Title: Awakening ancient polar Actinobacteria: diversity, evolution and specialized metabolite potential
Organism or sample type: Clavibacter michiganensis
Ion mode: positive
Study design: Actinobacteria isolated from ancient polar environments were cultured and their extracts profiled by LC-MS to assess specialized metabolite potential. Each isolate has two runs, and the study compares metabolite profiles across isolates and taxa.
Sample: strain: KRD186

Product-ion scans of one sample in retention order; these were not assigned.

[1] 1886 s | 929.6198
n,ProductMz,INTENSITY [%]
1,767.5649,100
2,768.5692,45
3,651.2822,17
4,284.0668,13
5,389.7696,6
6,472.6857,5
7,418.7130,5
8,840.3318,5
9,646.3751,4
10,584.0811,4
11,809.9322,4
12,329.7869,4
13,885.2004,4
14,448.8517,4
15,710.6348,4
16,646.3397,4
17,856.7037,4
18,547.9028,4

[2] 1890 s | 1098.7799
n,ProductMz,INTENSITY [%]
1,985.6929,100
2,986.6948,51
3,886.6236,32
4,939.6884,25
5,1096.5428,18
6,1054.7535,16
7,887.6285,15
8,974.0624,15
9,646.3793,14
10,967.6849,11
11,840.6232,10
12,649.3911,10
13,389.7204,10
14,941.6574,10
15,1055.7444,9
16,804.4830,9
17,809.9559,8
18,940.6943,8

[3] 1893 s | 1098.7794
n,ProductMz,INTENSITY [%]
1,985.6931,100
2,986.6967,48
3,886.6224,38
4,939.6908,21
5,1096.7778,16
6,887.6299,15
7,940.6891,15
8,1055.7531,14
9,646.3394,12
10,389.7018,12
11,974.1022,12
12,1054.7489,11
13,804.4868,11
14,967.6799,11
15,649.3939,11
16,418.7322,9
17,809.9596,8
18,941.6692,8

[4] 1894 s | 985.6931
n,ProductMz,INTENSITY [%]
1,886.6234,100
2,887.6283,42
3,284.0668,22
4,389.7451,19
5,974.0986,18
6,646.3665,13
7,941.6726,11
8,472.6816,10
9,809.9594,9
10,968.6912,8
11,418.7119,8
12,329.7803,7
13,448.8697,7
14,677.3624,7
15,384.9701,6
16,505.1175,6
17,357.9656,6
18,913.2502,6

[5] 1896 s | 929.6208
n,ProductMz,INTENSITY [%]
1,767.5646,100
2,768.5686,39
3,651.2819,20
4,284.0664,10
5,389.7624,8
6,646.3881,7
7,448.8816,5
8,373.4626,4
9,537.7830,4
10,418.6882,4
11,458.3414,3
12,830.8193,3
13,591.2671,3
14,283.7763,3
15,430.8053,3

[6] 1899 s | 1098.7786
n,ProductMz,INTENSITY [%]
1,985.6924,100
2,986.6958,55
3,886.6249,35
4,939.6862,23
5,1054.7467,17
6,887.6290,17
7,840.6188,13
8,940.6897,13
9,1095.2595,12
10,804.4835,11
11,967.6841,11
12,941.6670,10
13,968.6876,9
14,1055.7544,9
15,649.3907,7
16,868.6159,7
17,691.4025,7
18,841.6217,6

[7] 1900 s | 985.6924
n,ProductMz,INTENSITY [%]
1,886.6245,100
2,887.6282,51
3,967.6843,10
4,868.6160,9
5,824.6276,8
6,941.6658,8
7,284.0664,7
8,646.3849,6
9,536.3059,5
10,942.6714,4
11,869.6199,4
12,691.4003,4
13,968.6833,4
14,840.6210,4
15,389.7591,4
16,809.9544,3
17,389.7180,3
18,739.5685,3

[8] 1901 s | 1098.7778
n,ProductMz,INTENSITY [%]
1,985.6926,100
2,986.6960,56
3,886.6245,33
4,939.6873,25
5,887.6293,19
6,1054.7482,18
7,987.6984,15
8,940.6919,14
9,804.4855,14
10,967.6827,13
11,840.6187,10
12,1055.7518,10
13,868.6143,9
14,968.6856,8
15,941.6653,8
16,649.3900,8
17,1095.2495,7
18,691.4014,6

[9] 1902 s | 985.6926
n,ProductMz,INTENSITY [%]
1,886.6247,100
2,887.6279,46
3,824.6257,19
4,868.6137,16
5,825.6298,9
6,941.6671,8
7,840.6145,8
8,785.5781,7
9,869.6179,7
10,842.5986,6
11,739.5694,6
12,284.0676,5
13,974.0726,5
14,786.5790,4
15,942.6699,4
16,592.3318,4
17,646.3795,4
18,691.3978,3

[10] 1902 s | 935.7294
n,ProductMz,INTENSITY [%]
1,655.4914,100
2,656.4954,41
3,653.4749,38
4,654.4788,19
5,337.2358,15
6,651.4608,13
7,639.4955,10
8,637.4817,10
9,284.0674,9
10,646.3975,7
11,652.4647,6
12,329.7952,5
13,640.5013,4
14,389.7166,4
15,418.6859,4
16,389.7383,4
17,526.6700,3
18,448.8870,3

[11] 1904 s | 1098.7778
n,ProductMz,INTENSITY [%]
1,985.6926,100
2,986.6963,57
3,886.6254,33
4,939.6877,21
5,1054.7498,19
6,887.6281,18
7,987.6995,18
8,967.6828,13
9,804.4856,13
10,940.6907,13
11,1055.7528,12
12,840.6198,11
13,868.6147,10
14,649.3904,10
15,941.6628,8
16,968.6859,8
17,691.4008,7
18,841.6232,7

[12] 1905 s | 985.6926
n,ProductMz,INTENSITY [%]
1,886.6244,100
2,887.6280,49
3,824.6252,21
4,868.6141,17
5,825.6290,10
6,785.5765,10
7,941.6654,8
8,869.6174,8
9,842.5975,7
10,739.5706,6
11,840.6201,6
12,786.5809,4
13,942.6693,4
14,592.3327,3
15,536.3074,3
16,626.4876,3
17,843.5998,3
18,841.6205,3

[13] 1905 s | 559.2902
n,ProductMz,INTENSITY [%]
1,439.3402,100
2,440.3437,26
3,479.3328,25
4,480.3371,7
5,455.3354,4
6,284.0668,4
7,391.2806,3
8,239.0877,3
9,389.7328,3

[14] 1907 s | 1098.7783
n,ProductMz,INTENSITY [%]
1,985.6929,100
2,986.6964,57
3,886.6253,34
4,939.6884,22
5,887.6287,20
6,1054.7504,18
7,987.6993,17
8,967.6839,14
9,940.6916,13
10,804.4860,12
11,1055.7534,11
12,840.6204,11
13,649.3904,10
14,868.6144,9
15,941.6636,9
16,968.6858,8
17,691.4008,7
18,841.6234,6

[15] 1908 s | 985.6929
n,ProductMz,INTENSITY [%]
1,886.6247,100
2,887.6281,49
3,824.6252,23
4,868.6147,15
5,825.6274,11
6,785.5767,9
7,941.6666,9
8,869.6168,7
9,739.5704,7
10,842.5980,7
11,840.6194,6
12,786.5809,4
13,942.6700,4
14,536.3060,4
15,592.3322,4
16,626.4870,4
17,841.6243,3
18,691.4009,3

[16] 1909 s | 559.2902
n,ProductMz,INTENSITY [%]
1,439.3403,100
2,440.3436,26
3,479.3326,25
4,480.3364,7
5,455.3357,5
6,284.0667,4
7,239.0873,3
8,391.2797,3

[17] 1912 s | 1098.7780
n,ProductMz,INTENSITY [%]
1,985.6927,100
2,986.6962,62
3,886.6250,34
4,939.6880,21
5,1054.7500,20
6,987.6993,19
7,887.6285,19
8,940.6907,14
9,804.4848,13
10,967.6829,13
11,840.6199,12
12,1055.7535,11
13,868.6143,9
14,649.3907,9
15,941.6622,7
16,968.6856,7
17,691.4009,7
18,888.6311,6

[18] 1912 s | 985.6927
n,ProductMz,INTENSITY [%]
1,886.6239,100
2,887.6276,51
3,967.6828,10
4,941.6650,9
5,824.6269,8
6,868.6144,7
7,536.3052,6
8,691.3996,5
9,942.6696,5
10,840.6209,4
11,968.6865,4
12,825.6309,4
13,869.6163,3

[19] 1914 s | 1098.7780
n,ProductMz,INTENSITY [%]
1,985.6931,100
2,986.6965,55
3,886.6254,32
4,939.6889,23
5,887.6284,19
6,987.6998,18
7,1054.7509,18
8,967.6830,13
9,804.4855,13
10,940.6916,13
11,840.6194,12
12,1055.7529,10
13,649.3896,9
14,868.6143,8
15,968.6870,8
16,691.4011,8
17,941.6625,7
18,786.4747,6

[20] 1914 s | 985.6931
n,ProductMz,INTENSITY [%]
1,886.6246,100
2,887.6280,46
3,824.6258,21
4,868.6149,16
5,825.6296,9
6,941.6653,8
7,785.5772,8
8,739.5711,7
9,842.5978,7
10,869.6180,7
11,840.6194,6
12,536.3062,4
13,592.3339,4
14,284.0665,4
15,942.6699,3
16,841.6202,3

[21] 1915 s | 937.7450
n,ProductMz,INTENSITY [%]
1,657.5070,100
2,658.5109,35
3,337.2361,20
4,655.4905,16
5,659.5249,11
6,656.4965,11
7,641.5118,8
8,284.0667,8
9,653.4775,6
10,646.4187,5
11,809.9561,5
12,389.8126,3
13,448.9029,3
14,418.6869,3

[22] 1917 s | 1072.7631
n,ProductMz,INTENSITY [%]
1,959.6772,100
2,960.6809,47
3,860.6094,36
4,913.6724,22
5,1028.7368,18
6,861.6118,14
7,941.6638,12
8,914.6736,11
9,915.6517,10
10,814.6060,10
11,691.3995,9
12,804.4861,8
13,649.3888,8
14,646.4135,8
15,1029.7321,7
16,389.7444,6
17,974.1153,6
18,842.5988,6

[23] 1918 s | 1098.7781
n,ProductMz,INTENSITY [%]
1,985.6931,100
2,986.6967,56
3,886.6251,35
4,939.6866,24
5,887.6285,20
6,987.6989,18
7,1054.7489,18
8,967.6829,13
9,1055.7548,12
10,804.4847,12
11,840.6195,11
12,868.6130,10
13,940.6910,10
14,649.3902,9
15,691.4008,8
16,941.6625,8
17,968.6854,6
18,1095.7043,6

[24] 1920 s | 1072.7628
n,ProductMz,INTENSITY [%]
1,959.6778,100
2,960.6801,53
3,860.6100,39
4,913.6738,23
5,1028.7352,16
6,861.6105,16
7,941.6683,15
8,1029.7350,12
9,804.4857,11
10,915.6479,10
11,914.6746,10
12,814.6060,10
13,974.1081,8
14,842.6013,8
15,646.4783,8
16,649.3895,8
17,389.7316,7
18,691.4004,7

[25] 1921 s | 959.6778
n,ProductMz,INTENSITY [%]
1,860.6096,100
2,861.6155,32
3,798.6112,20
4,284.0669,20
5,389.7394,15
6,646.4419,12
7,329.8188,10
8,842.5941,10
9,809.9526,10
10,830.9167,8
11,418.6710,8
12,843.6055,8
13,759.5673,7
14,799.6162,7
15,448.9210,6
16,356.9846,6
17,289.9281,6
18,504.3290,6

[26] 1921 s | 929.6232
n,ProductMz,INTENSITY [%]
1,767.5652,100
2,768.5687,46
3,651.2825,25
4,284.0677,10
5,646.4617,6
6,389.7405,5
7,472.6571,4
8,830.8900,4
9,329.8322,4
10,809.9589,3

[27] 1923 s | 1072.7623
n,ProductMz,INTENSITY [%]
1,959.6779,100
2,960.6806,58
3,860.6096,37
4,913.6727,23
5,861.6118,19
6,1028.7338,19
7,804.4852,13
8,914.6746,12
9,915.6551,11
10,814.6053,10
11,941.6672,10
12,1029.7368,8
13,942.6680,8
14,842.6028,7
15,649.3927,7
16,916.6541,7
17,646.4220,7
18,974.0696,6

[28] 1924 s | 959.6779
n,ProductMz,INTENSITY [%]
1,860.6094,100
2,861.6125,49
3,284.0674,25
4,798.6107,19
5,842.5973,18
6,646.4393,14
7,759.5598,11
8,472.7047,10
9,389.7675,10
10,809.9600,9
11,418.7229,9
12,799.6131,8
13,389.7972,8
14,840.3669,7
15,916.6591,7
16,448.9098,7
17,329.8158,7
18,696.5057,6

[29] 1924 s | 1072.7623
n,ProductMz,INTENSITY [%]
1,959.6781,100
2,960.6803,57
3,860.6102,36
4,913.6722,21
5,861.6128,19
6,1028.7361,16
7,961.6841,16
8,941.6674,12
9,1029.7361,12
10,804.4865,11
11,842.5980,11
12,814.6039,10
13,914.6729,10
14,942.6667,8
15,649.3901,8
16,915.6438,7
17,536.3087,7
18,691.4008,6

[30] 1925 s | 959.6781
n,ProductMz,INTENSITY [%]
1,860.6091,100
2,861.6114,50
3,284.0670,12
4,842.5986,8
5,389.7472,8
6,915.6534,8
7,536.3117,7
8,798.6093,7
9,646.4299,6
10,941.6686,6
11,448.9085,5
12,329.8129,4
13,942.6747,4
14,537.7945,4
15,916.6457,4
16,691.3995,4
17,257.2742,3
18,809.9596,3

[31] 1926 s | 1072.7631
n,ProductMz,INTENSITY [%]
1,959.6769,100
2,960.6799,58
3,860.6097,35
4,913.6721,22
5,1028.7344,19
6,861.6137,17
7,961.6828,16
8,914.6733,14
9,1029.7362,12
10,804.4879,11
11,814.6030,11
12,941.6672,11
13,649.3909,10
14,842.5988,9
15,915.6450,9
16,691.4021,7
17,869.6469,6
18,824.5833,6

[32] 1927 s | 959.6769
n,ProductMz,INTENSITY [%]
1,860.6087,100
2,861.6118,46
3,798.6093,17
4,284.0671,14
5,842.5978,13
6,646.4351,9
7,816.5831,8
8,799.6133,7
9,759.5591,7
10,843.6080,7
11,814.5994,6
12,389.7354,6
13,389.7554,5
14,915.6473,5
15,809.9501,5
16,329.8137,5
17,715.9899,4
18,389.7710,4

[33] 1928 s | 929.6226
n,ProductMz,INTENSITY [%]
1,767.5647,100
2,768.5680,45
3,651.2814,32
4,284.0670,9
5,646.4192,7
6,389.7519,6
7,373.4576,4
8,472.6576,4
9,809.9667,4
10,329.8046,3
11,250.0009,3
12,418.6864,3
13,840.4905,3

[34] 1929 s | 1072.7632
n,ProductMz,INTENSITY [%]
1,959.6775,100
2,960.6802,54
3,860.6095,36
4,913.6717,22
5,861.6117,19
6,1028.7352,19
7,961.6843,15
8,941.6667,13
9,914.6774,12
10,804.4855,12
11,814.6042,12
12,1029.7390,10
13,649.3912,10
14,842.5975,9
15,942.6701,7
16,915.6470,7
17,691.4009,7
18,580.3679,6

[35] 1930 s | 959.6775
n,ProductMz,INTENSITY [%]
1,860.6094,100
2,861.6120,46
3,798.6091,19
4,842.5999,16
5,759.5613,8
6,915.6500,7
7,799.6143,7
8,843.5999,7
9,284.0668,6
10,814.6018,5
11,816.5792,5
12,916.6524,4
13,713.5571,4
14,646.3802,4
15,760.5659,4
16,714.5540,3
17,536.3083,3
18,691.3948,3

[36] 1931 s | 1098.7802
n,ProductMz,INTENSITY [%]
1,985.6926,100
2,986.6962,54
3,886.6254,34
4,939.6881,21
5,1054.7502,19
6,1095.1346,16
7,887.6274,15
8,967.6835,14
9,804.4855,12
10,840.6180,12
11,940.6953,11
12,1055.7545,10
13,649.3916,9
14,691.3992,9
15,868.6172,9
16,941.6656,7
17,389.7390,6
18,786.4769,6

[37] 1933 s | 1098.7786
n,ProductMz,INTENSITY [%]
1,985.6927,100
2,986.6960,54
3,886.6248,37
4,939.6877,22
5,887.6289,19
6,1054.7483,16
7,804.4863,15
8,940.6862,11
9,967.6833,11
10,1055.7524,10
11,840.6202,9
12,968.6854,9
13,941.6661,9
14,1095.5809,8
15,868.6143,8
16,691.4007,7
17,649.3924,7
18,841.6256,6

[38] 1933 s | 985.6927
n,ProductMz,INTENSITY [%]
1,886.6246,100
2,887.6274,52
3,824.6283,21
4,868.6172,16
5,284.0674,10
6,825.6280,9
7,389.7437,8
8,785.5784,8
9,941.6622,8
10,974.0929,7
11,739.5682,6
12,646.3685,6
13,942.6670,6
14,869.6165,5
15,418.6912,5
16,329.7801,4
17,842.5918,4
18,472.6620,4

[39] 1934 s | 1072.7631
n,ProductMz,INTENSITY [%]
1,959.6779,100
2,960.6805,52
3,860.6099,33
4,913.6729,22
5,1028.7350,19
6,861.6130,18
7,961.6840,17
8,941.6677,13
9,914.6760,12
10,804.4861,12
11,1029.7391,11
12,814.6036,10
13,842.5983,9
14,649.3904,8
15,691.4012,8
16,915.6475,8
17,942.6700,7
18,536.3073,6

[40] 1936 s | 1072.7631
n,ProductMz,INTENSITY [%]
1,959.6774,100
2,960.6802,56
3,860.6097,36
4,913.6723,23
5,861.6124,19
6,1028.7344,18
7,961.6837,17
8,914.6756,13
9,941.6673,13
10,804.4858,12
11,814.6037,11
12,1029.7382,11
13,649.3907,10
14,842.5978,10
15,691.4012,8
16,942.6701,8
17,915.6461,8
18,536.3063,6

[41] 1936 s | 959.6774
n,ProductMz,INTENSITY [%]
1,860.6093,100
2,861.6121,46
3,798.6094,20
4,842.5988,17
5,799.6141,10
6,759.5617,8
7,915.6514,8
8,843.6036,7
9,816.5846,6
10,713.5560,6
11,814.6032,5
12,592.3326,4
13,760.5652,4
14,817.5849,4
15,536.3052,3
16,691.3983,3
17,600.4733,3
18,916.6514,3

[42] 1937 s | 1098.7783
n,ProductMz,INTENSITY [%]
1,985.6927,100
2,986.6964,54
3,886.6251,35
4,939.6885,23
5,1054.7504,17
6,887.6278,17
7,940.6900,13
8,1055.7537,12
9,941.6648,12
10,804.4857,11
11,967.6845,11
12,840.6185,10
13,868.6158,8
14,649.3904,8
15,691.4000,7
16,968.6851,6
17,850.6034,6
18,841.6208,6

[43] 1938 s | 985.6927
n,ProductMz,INTENSITY [%]
1,886.6241,100
2,887.6277,45
3,967.6828,10
4,868.6103,7
5,941.6646,7
6,824.6277,6
7,284.0668,5
8,968.6826,5
9,691.4012,4
10,536.3073,4
11,974.0581,4
12,389.7577,3
13,840.6169,3
14,942.6715,3
15,646.3878,3

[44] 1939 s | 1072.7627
n,ProductMz,INTENSITY [%]
1,959.6776,100
2,960.6801,53
3,860.6100,32
4,913.6725,23
5,861.6124,18
6,1028.7347,18
7,961.6836,17
8,941.6670,13
9,914.6759,13
10,804.4852,12
11,1029.7377,12
12,814.6035,10
13,649.3906,9
14,842.5983,9
15,915.6462,8
16,942.6703,8
17,691.4007,7
18,536.3066,6

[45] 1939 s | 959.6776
n,ProductMz,INTENSITY [%]
1,860.6092,100
2,861.6122,44
3,798.6089,18
4,842.5979,17
5,915.6501,9
6,759.5608,8
7,799.6131,8
8,843.6005,7
9,816.5833,7
10,713.5552,6
11,814.6028,6
12,592.3320,4
13,916.6538,4
14,760.5629,4
15,536.3058,4
16,815.6069,3

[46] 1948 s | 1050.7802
n,ProductMz,INTENSITY [%]
1,627.4084,100
2,609.3979,84
3,591.3887,19
4,284.0673,9
5,478.3029,7
6,1020.7067,6
7,389.7876,6
8,919.6856,6
9,646.3240,5
10,974.0754,4
11,1009.8716,4
12,558.3868,4
13,610.4023,4
14,628.4072,3
15,809.9291,3
16,448.8379,3
17,418.6713,3
18,329.7594,3

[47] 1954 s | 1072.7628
n,ProductMz,INTENSITY [%]
1,959.6772,100
2,960.6799,50
3,860.6097,35
4,913.6719,22
5,1028.7343,18
6,861.6121,17
7,941.6667,13
8,804.4853,12
9,914.6750,11
10,814.6036,11
11,1029.7377,11
12,915.6512,9
13,649.3906,9
14,691.3994,8
15,842.5987,8
16,942.6694,8
17,580.3702,6
18,536.3071,5

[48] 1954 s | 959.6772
n,ProductMz,INTENSITY [%]
1,860.6088,100
2,861.6121,42
3,798.6096,19
4,842.5967,18
5,799.6124,9
6,915.6495,9
7,759.5624,8
8,816.5822,7
9,814.6028,6
10,713.5547,6
11,843.6011,6
12,284.0668,5
13,916.6522,5
14,592.3331,3
15,646.2992,3

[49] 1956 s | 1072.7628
n,ProductMz,INTENSITY [%]
1,959.6772,100
2,960.6794,51
3,860.6092,38
4,913.6710,24
5,861.6125,17
6,1028.7345,17
7,941.6653,13
8,914.6755,12
9,1029.7360,11
10,804.4853,11
11,814.6033,10
12,842.5980,9
13,649.3901,9
14,915.6516,8
15,942.6682,7
16,691.4009,7
17,580.3690,6
18,815.6077,5

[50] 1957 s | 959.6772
n,ProductMz,INTENSITY [%]
1,860.6094,100
2,861.6116,41
3,798.6093,21
4,842.5980,14
5,759.5635,8
6,799.6125,8
7,284.0671,7
8,814.6016,7
9,915.6470,7
10,816.5814,6
11,713.5579,5
12,389.7530,5
13,843.6015,4
14,916.6573,4
15,760.5627,4
16,646.3207,3
17,536.3059,3
18,691.4057,3

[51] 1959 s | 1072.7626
n,ProductMz,INTENSITY [%]
1,959.6773,100
2,960.6802,51
3,860.6093,38
4,913.6718,21
5,1028.7333,17
6,861.6127,17
7,804.4854,14
8,814.6024,12
9,914.6746,12
10,941.6661,12
11,1029.7394,11
12,915.6506,9
13,649.3907,8
14,691.3998,8
15,842.5965,8
16,942.6691,7
17,786.4735,6
18,843.6022,5

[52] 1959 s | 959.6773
n,ProductMz,INTENSITY [%]
1,860.6083,100
2,861.6116,44
3,798.6099,17
4,842.5993,16
5,759.5610,8
6,799.6117,8
7,284.0662,7
8,915.6490,7
9,816.5851,6
10,814.6041,6
11,843.5994,6
12,646.3340,5
13,389.7614,5
14,760.5688,5
15,713.5540,4
16,536.3035,4
17,448.8380,3
18,774.5532,3

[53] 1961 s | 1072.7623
n,ProductMz,INTENSITY [%]
1,959.6771,100
2,960.6791,56
3,860.6085,36
4,913.6703,21
5,961.6821,19
6,1028.7329,18
7,861.6132,16
8,914.6755,13
9,941.6672,13
10,814.6035,12
11,1029.7380,11
12,804.4865,11
13,649.3897,10
14,691.3991,8
15,942.6684,7
16,915.6464,7
17,842.5965,6
18,815.6021,6

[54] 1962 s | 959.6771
n,ProductMz,INTENSITY [%]
1,860.6087,100
2,861.6112,48
3,798.6096,24
4,842.5988,16
5,284.0675,13
6,799.6140,9
7,389.7222,8
8,915.6459,8
9,843.6024,8
10,816.5860,7
11,759.5607,7
12,713.5537,6
13,389.7480,6
14,646.3234,6
15,418.7230,5
16,809.9471,5
17,916.6496,5
18,830.8942,4

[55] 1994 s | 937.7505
n,ProductMz,INTENSITY [%]
1,657.5073,100
2,658.5099,32
3,655.4926,24
4,337.2358,22
5,656.4960,15
6,641.5115,14
7,659.5201,9
8,284.0672,8
9,389.7289,8
10,653.4770,7
11,642.5133,6
12,646.4175,5
13,338.2377,3
14,335.2197,3
15,448.9010,3

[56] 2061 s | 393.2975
n,ProductMz,INTENSITY [%]
1,149.0233,100
2,281.1720,70
3,150.0267,49
4,167.0339,25
5,284.0661,21
6,280.1618,15
7,389.7660,11
8,168.0370,10
9,389.7918,9
10,207.8047,9
11,250.0028,7
12,373.4588,7
13,288.6977,6
14,143.8771,5
15,265.9615,5
16,336.8734,5
17,125.9126,4
18,317.0884,4

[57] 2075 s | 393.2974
n,ProductMz,INTENSITY [%]
1,281.1717,100
2,282.1753,14
3,284.0657,14
4,389.7326,8
5,389.7629,7
6,329.7473,7
7,389.7854,7
8,221.0512,4
9,128.8700,4
10,260.8076,4
11,167.1314,4
12,115.0559,4
13,113.8950,4
14,369.8951,4
15,157.0032,4
16,307.1113,4
17,305.2937,4
18,289.2288,4

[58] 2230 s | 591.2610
n,ProductMz,INTENSITY [%]
1,531.2402,100
2,207.7533,43
3,532.2445,32
4,284.0670,21
5,389.7550,18
6,448.8349,11
7,257.2998,8
8,207.8408,8
9,563.6340,8
10,515.2461,7
11,335.1711,7
12,207.7779,7
13,586.2649,7
14,537.7646,7
15,407.7530,7
16,387.8430,6
17,537.1111,6
18,373.4423,6

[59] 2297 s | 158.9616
n,ProductMz,INTENSITY [%]
1,125.0025,100
2,97.0077,98
3,106.9920,59
4,128.9507,50
5,146.9611,30
6,88.9685,20
7,78.9972,17
8,70.9580,15
9,55.9345,13
10,148.0186,13
11,120.0233,10
12,118.1500,8
13,139.8156,7
14,113.9134,7
15,108.8704,6
16,60.9884,6
17,67.0940,6
18,155.8124,6

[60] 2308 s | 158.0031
n,ProductMz,INTENSITY [%]
1,97.0077,100
2,125.0026,97
3,106.9921,53
4,78.9972,15
5,148.0184,15
6,120.0235,13
7,128.9508,10
8,158.0024,10
9,130.0078,9
10,146.9621,5
11,143.8813,5
12,141.9543,4
13,55.0649,3
14,53.9130,3
15,52.9855,3
16,64.9965,3
